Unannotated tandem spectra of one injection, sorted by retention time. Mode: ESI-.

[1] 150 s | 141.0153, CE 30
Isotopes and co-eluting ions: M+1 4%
* 113.563=0.95
* 125.553=1.00

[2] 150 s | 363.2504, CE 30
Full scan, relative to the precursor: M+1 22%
* 281.247=1.00
* 363.250=0.22

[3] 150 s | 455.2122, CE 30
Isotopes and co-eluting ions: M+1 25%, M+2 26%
* 154.946=0.73
* 172.956=1.00
* 281.248=0.20

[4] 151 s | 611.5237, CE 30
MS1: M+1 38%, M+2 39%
* 281.247=1.00

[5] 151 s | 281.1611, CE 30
* 281.158=0.01
* 281.171=0.01
* 281.247=1.00
* 281.304=0.01
* 281.320=0.01

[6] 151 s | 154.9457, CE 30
* 85.901=0.01
* 138.938=0.01
* 154.946=1.00

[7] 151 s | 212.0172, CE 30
* 92.049=0.35
* 134.027=0.05
* 136.042=0.27
* 141.000=0.35
* 146.096=0.47
* 148.111=1.00
* 156.011=0.24

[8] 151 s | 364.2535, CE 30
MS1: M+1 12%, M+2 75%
* 281.247=0.12
* 282.251=1.00
* 364.254=0.19

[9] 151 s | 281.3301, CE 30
* 281.156=0.01
* 281.171=0.01
* 281.247=1.00
* 281.304=0.01
* 281.320=0.01

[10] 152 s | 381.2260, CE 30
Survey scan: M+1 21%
* 98.970=0.69
* 281.247=1.00
* 282.250=0.07
* 283.254=0.13

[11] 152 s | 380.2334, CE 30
* 281.247=0.38
* 282.251=1.00

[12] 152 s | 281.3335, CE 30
* 281.174=0.01
* 281.247=1.00
* 281.323=0.01
* 281.341=0.01

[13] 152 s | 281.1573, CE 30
* 70.310=1.00

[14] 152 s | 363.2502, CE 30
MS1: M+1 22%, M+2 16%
* 281.247=1.00
* 363.250=0.19

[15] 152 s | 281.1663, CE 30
* 281.173=0.01
* 281.190=0.01
* 281.247=1.00
* 281.342=0.01

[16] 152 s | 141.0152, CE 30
* 97.450=0.64
* 98.955=0.79
* 99.810=0.70
* 141.019=1.00

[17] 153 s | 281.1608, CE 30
* 70.310=1.00

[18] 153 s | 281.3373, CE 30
* 70.310=1.00

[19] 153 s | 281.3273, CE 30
* 70.310=1.00

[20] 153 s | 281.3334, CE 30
* 70.310=1.00

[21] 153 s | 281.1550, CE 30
* 70.310=1.00
* 281.156=0.44

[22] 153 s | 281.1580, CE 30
* 281.174=0.01
* 281.247=1.00
* 281.323=0.01
* 281.340=0.01

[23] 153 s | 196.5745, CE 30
* 70.722=0.82
* 71.671=0.86
* 78.262=0.86
* 91.493=0.91
* 122.075=0.99
* 138.915=0.89
* 166.888=0.82
* 172.246=1.00

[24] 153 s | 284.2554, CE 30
* 71.062=0.01
* 71.067=0.01
* 284.257=1.00

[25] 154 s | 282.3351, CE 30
* 282.178=0.01
* 282.191=0.01
* 282.251=1.00
* 282.309=0.01
* 282.326=0.01
* 282.342=0.01

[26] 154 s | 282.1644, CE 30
* 70.561=1.00

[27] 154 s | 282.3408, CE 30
* 282.155=0.01
* 282.251=1.00
* 282.310=0.01
* 282.325=0.01

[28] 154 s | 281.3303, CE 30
* 70.310=1.00

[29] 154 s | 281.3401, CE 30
* 281.174=0.01
* 281.247=1.00
* 281.323=0.01
* 281.340=0.01

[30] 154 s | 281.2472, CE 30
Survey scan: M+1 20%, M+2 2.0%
* 70.310=0.01
* 281.247=1.00

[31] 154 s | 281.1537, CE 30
* 281.172=0.01
* 281.247=1.00
* 281.304=0.01
* 281.346=0.01

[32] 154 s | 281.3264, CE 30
* 281.175=0.01
* 281.190=0.01
* 281.247=1.00
* 281.324=0.01
* 281.337=0.01

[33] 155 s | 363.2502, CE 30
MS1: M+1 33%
* 281.247=1.00
* 363.250=0.16

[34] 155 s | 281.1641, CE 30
* 70.310=1.00

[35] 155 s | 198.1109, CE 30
* 84.992=0.76
* 103.936=0.75
* 132.079=0.86
* 134.096=1.00
* 151.120=0.76

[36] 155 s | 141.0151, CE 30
* 73.177=0.81
* 93.247=1.00

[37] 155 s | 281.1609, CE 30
* 70.310=1.00

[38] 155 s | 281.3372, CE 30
* 70.310=1.00

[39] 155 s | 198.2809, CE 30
* 71.911=0.39
* 132.080=0.91
* 134.096=1.00

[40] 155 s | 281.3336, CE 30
* 70.310=1.00

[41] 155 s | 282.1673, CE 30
* 70.561=1.00

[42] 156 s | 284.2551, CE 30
* 71.062=0.01
* 284.256=1.00

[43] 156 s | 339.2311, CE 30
* 163.111=0.80
* 281.247=0.07
* 339.233=1.00

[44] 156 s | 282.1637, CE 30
* 70.561=1.00

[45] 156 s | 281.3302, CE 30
* 70.310=1.00

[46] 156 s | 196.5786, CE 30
* 81.402=0.92
* 89.498=0.89
* 105.856=0.83
* 143.547=1.00
* 171.515=0.77

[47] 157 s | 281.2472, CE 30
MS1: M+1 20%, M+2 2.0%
* 70.310=0.01
* 281.247=1.00

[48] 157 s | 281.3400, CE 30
* 70.310=1.00
* 197.910=0.50

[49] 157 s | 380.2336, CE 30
* 281.247=0.35
* 282.251=1.00

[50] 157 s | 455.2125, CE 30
* 154.946=0.67
* 172.956=1.00
* 281.248=0.19

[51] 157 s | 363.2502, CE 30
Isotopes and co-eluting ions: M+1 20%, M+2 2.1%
* 281.247=1.00
* 363.250=0.21

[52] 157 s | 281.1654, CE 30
* 70.310=1.00

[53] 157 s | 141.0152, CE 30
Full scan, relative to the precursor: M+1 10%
* 79.984=1.00
* 87.012=0.69
* 87.037=0.77
* 89.020=0.77
* 100.059=0.85
* 100.938=0.80
* 100.958=0.77
* 109.841=0.73
* 115.847=0.80
* 123.933=0.68
* 129.082=0.84

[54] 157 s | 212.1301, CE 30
* 92.049=0.27
* 136.042=0.20
* 141.000=0.33
* 146.096=0.46
* 148.112=1.00
* 156.011=0.21

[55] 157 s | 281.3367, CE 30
* 70.310=1.00

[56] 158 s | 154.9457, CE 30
* 154.946=1.00

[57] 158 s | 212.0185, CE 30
* 92.049=0.34
* 134.026=0.07
* 136.042=0.22
* 141.000=0.34
* 146.096=0.48
* 148.111=1.00
* 156.011=0.25

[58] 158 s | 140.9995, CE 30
* 94.911=0.72
* 108.021=0.89
* 114.126=0.91
* 129.873=1.00
* 137.960=0.95

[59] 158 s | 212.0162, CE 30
* 92.049=0.37
* 134.027=0.05
* 136.042=0.23
* 141.000=0.36
* 146.096=0.47
* 148.112=1.00
* 156.011=0.24

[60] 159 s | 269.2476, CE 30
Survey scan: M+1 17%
* 199.373=0.02
* 269.247=1.00

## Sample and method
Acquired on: Thermo Q Exactive Plus Orbitrap
Preparation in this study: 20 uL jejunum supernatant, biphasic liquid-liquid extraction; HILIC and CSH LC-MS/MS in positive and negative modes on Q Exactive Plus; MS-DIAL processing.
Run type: pooled QC
Method: CSH, negative mode
This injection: material: Jejunum
Dataset: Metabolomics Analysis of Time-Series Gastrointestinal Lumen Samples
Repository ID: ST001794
